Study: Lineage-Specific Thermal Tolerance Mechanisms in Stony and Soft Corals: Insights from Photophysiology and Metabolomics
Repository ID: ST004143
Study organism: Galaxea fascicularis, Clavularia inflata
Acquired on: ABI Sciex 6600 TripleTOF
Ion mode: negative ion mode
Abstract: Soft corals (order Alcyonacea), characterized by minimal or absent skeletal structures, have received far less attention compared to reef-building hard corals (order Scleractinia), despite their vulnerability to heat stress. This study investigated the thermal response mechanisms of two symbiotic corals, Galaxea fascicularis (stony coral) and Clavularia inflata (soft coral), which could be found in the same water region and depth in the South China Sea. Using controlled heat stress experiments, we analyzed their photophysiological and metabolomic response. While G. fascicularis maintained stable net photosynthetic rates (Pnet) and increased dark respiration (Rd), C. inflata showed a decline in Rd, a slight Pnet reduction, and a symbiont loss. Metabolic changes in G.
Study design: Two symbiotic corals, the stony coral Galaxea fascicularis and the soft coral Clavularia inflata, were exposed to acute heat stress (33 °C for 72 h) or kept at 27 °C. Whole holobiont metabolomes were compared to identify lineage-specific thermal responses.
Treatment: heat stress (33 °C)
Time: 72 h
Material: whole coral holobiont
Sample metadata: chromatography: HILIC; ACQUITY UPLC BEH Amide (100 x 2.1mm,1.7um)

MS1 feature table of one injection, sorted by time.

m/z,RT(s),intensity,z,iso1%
705.421,371,1.5e6,2,104
587.477,371,1.5e6,-,-
1051.832,371,1.5e6,-,-
619.020,371,1.5e6,-,-
705.989,371,1.4e6,-,-
917.942,371,1.4e6,-,-
672.435,371,1.4e6,-,-
819.403,371,1.4e6,-,-
314.969,371,1.4e6,-,-
1010.831,371,1.3e6,-,-
1129.872,371,1.3e6,-,-
792.484,371,1.3e6,-,-
939.450,371,1.3e6,-,-
1085.912,371,1.3e6,-,-
942.407,371,1.3e6,-,-
872.384,371,1.3e6,-,-
932.878,371,1.2e6,-,-
664.420,371,1.2e6,-,-
1004.412,371,1.2e6,-,-
82.112,371,1.2e6,-,-
1130.965,371,1.2e6,-,-
966.367,371,1.2e6,-,-
983.408,371,1.1e6,-,-
1028.373,371,1.1e6,-,-
600.025,371,1.1e6,-,-
995.388,371,1.1e6,-,-
977.845,371,1.1e6,-,-
725.418,371,1.1e6,-,-
1045.414,371,1.1e6,-,-
987.372,371,1.0e6,-,-
206.005,371,9.6e5,-,-
954.388,371,9.6e5,-,-
1069.377,371,9.2e5,-,-
884.365,371,9.1e5,-,-
607.472,371,8.9e5,-,-
70.338,371,8.8e5,-,-
767.934,371,8.6e5,-,-
799.008,371,8.6e5,-,-
463.012,371,8.3e5,-,-
77.444,371,7.8e5,-,-
190.010,371,7.8e5,-,-
185.018,371,7.5e5,-,-
1081.356,371,7.3e5,2,146
75.663,371,7.3e5,-,-
888.984,371,6.8e5,-,-
368.977,372,8.1e6,1,9
745.920,372,6.2e6,1,19
880.906,372,5.7e6,1,20
897.946,372,4.8e6,-,-
782.957,372,4.4e6,-,-
638.948,372,4.3e6,-,-
810.883,372,4.2e6,-,-
900.904,372,3.8e6,-,-
859.901,372,3.8e6,-,-
722.461,372,3.7e6,2,71
908.917,372,3.7e6,-,-
757.901,372,3.6e6,2,51
622.916,372,3.1e6,-,-
818.900,372,3.0e6,-,-
953.884,372,2.9e6,-,-
775.443,372,2.9e6,2,66
716.900,372,2.9e6,-,-
912.883,372,2.5e6,-,-
272.013,372,2.2e6,-,-
970.925,372,2.2e6,-,-
1039.852,372,2.1e6,-,-
1138.895,372,2.1e6,-,-
828.425,372,2.1e6,2,75
746.422,372,2.0e6,2,58
1035.888,372,2.0e6,-,-
1109.875,372,1.9e6,-,-
830.879,372,1.9e6,-,-
832.982,372,1.9e6,-,-
1162.857,372,1.9e6,-,-
910.430,372,1.8e6,-,-
744.912,372,1.6e6,-,-
1154.927,372,1.6e6,-,-
1023.906,372,1.6e6,-,-
924.865,372,1.6e6,-,-
1076.890,372,1.5e6,-,-
799.405,372,1.5e6,2,130
1172.977,372,1.5e6,-,-
623.987,372,1.3e6,-,-
1092.834,372,1.3e6,-,-
451.983,372,1.2e6,-,-
930.425,372,1.2e6,-,-
1057.395,372,1.2e6,2,105
331.000,372,1.1e6,-,-
877.444,372,1.1e6,-,-
374.006,372,1.1e6,-,-
684.417,372,1.1e6,-,-
475.975,372,1.0e6,-,-
635.003,372,9.9e5,-,-
1124.813,372,9.9e5,-,-
1059.848,372,9.8e5,-,-
459.980,372,9.0e5,-,-
295.974,372,8.9e5,-,-
1141.852,372,8.8e5,-,-
581.914,372,8.7e5,-,-
393.972,372,8.4e5,-,-
895.844,372,8.4e5,-,-
883.862,372,1.9e6,-,-
766.420,372,1.8e6,-,-
557.952,372,1.8e6,-,-
842.861,372,1.4e6,-,-
695.895,372,1.3e6,-,-
541.984,372,1.1e6,-,-
875.847,372,8.6e5,-,-
728.880,373,1.7e6,-,-
447.035,373,1.4e6,-,-
781.863,373,1.3e6,-,-
377.977,373,1.3e6,-,-
569.935,373,1.1e6,-,-
801.859,373,8.2e5,-,-
434.949,374,4.2e6,-,-
352.945,374,2.5e6,-,-
270.943,374,1.2e6,-,-
299.006,374,1.1e6,-,-
474.941,374,9.7e5,-,-
834.845,374,9.5e5,-,-
392.938,374,8.7e5,-,-
182.013,374,6.2e5,-,-
204.971,374,3.9e6,-,-
162.960,374,8.5e5,-,-
213.971,374,6.0e5,-,-
80.012,374,5.1e5,-,-
367.112,375,1.0e6,-,-
301.141,375,6.8e5,-,-
99.020,376,9.7e6,-,-
91.030,376,6.8e6,-,-
236.114,376,2.4e6,-,-
310.151,376,9.3e5,-,-
134.047,376,6.9e5,-,-
163.043,377,5.2e5,-,-
115.040,378,9.1e5,-,-
103.004,378,8.5e5,-,-
93.009,378,5.0e6,-,-
104.035,378,1.1e6,-,-
116.929,380,5.8e6,-,-
99.006,380,5.0e6,-,-
242.080,380,6.4e5,-,-
121.004,381,6.1e5,-,-
131.046,382,4.8e5,-,-
172.062,382,2.9e6,1,9
168.028,382,2.5e6,-,-
128.035,382,1.9e6,-,-
250.031,382,1.7e6,-,-
102.056,382,1.4e6,-,-
267.072,382,9.4e5,-,-
332.034,382,6.6e5,-,-
414.037,382,5.6e5,-,-
171.068,383,6.7e5,-,-
280.104,385,9.5e5,-,-
221.067,385,5.8e5,-,-
214.049,386,4.0e6,-,-
165.041,386,7.1e5,-,-
91.030,386,6.7e6,-,-
87.009,386,1.9e6,-,-
110.000,386,7.4e5,-,-
182.047,386,6.5e5,-,-
149.995,387,6.4e6,-,-
87.020,387,4.6e6,-,-
126.970,387,3.2e6,-,-
118.005,387,1.3e6,-,-
195.051,387,1.0e6,-,-
101.024,387,7.3e5,-,-
99.009,387,7.0e5,-,-
159.031,387,6.8e5,-,-
177.041,388,4.0e6,-,-
128.968,388,1.2e6,-,-
144.067,388,7.4e5,-,-
175.025,388,6.0e5,-,-
161.046,388,4.0e6,1,7
193.035,388,1.7e6,-,-
222.062,388,6.6e5,-,-
239.077,389,9.3e6,1,10
205.000,389,1.7e6,-,-
278.981,389,1.1e6,-,-
129.019,389,5.7e5,-,-
552.999,390,9.8e5,-,-
341.109,391,1.5e6,1,11
401.130,391,8.0e5,-,-
91.030,392,7.0e6,1,7
87.020,392,4.7e6,-,-
273.038,392,3.3e6,-,-
108.020,392,3.1e6,-,-
529.038,392,6.7e5,-,-
132.030,392,5.2e5,-,-
236.990,393,9.6e5,-,-
134.895,394,9.6e5,-,-
155.002,394,7.8e5,-,-
78.919,394,5.1e5,-,-
240.871,396,4.8e6,-,-
237.871,396,3.3e6,-,-
239.871,396,1.8e6,-,-
242.873,396,1.7e6,-,-
503.162,396,1.1e6,-,-
162.894,396,8.9e5,-,-
160.893,396,6.7e5,-,-
416.051,396,5.1e5,-,-
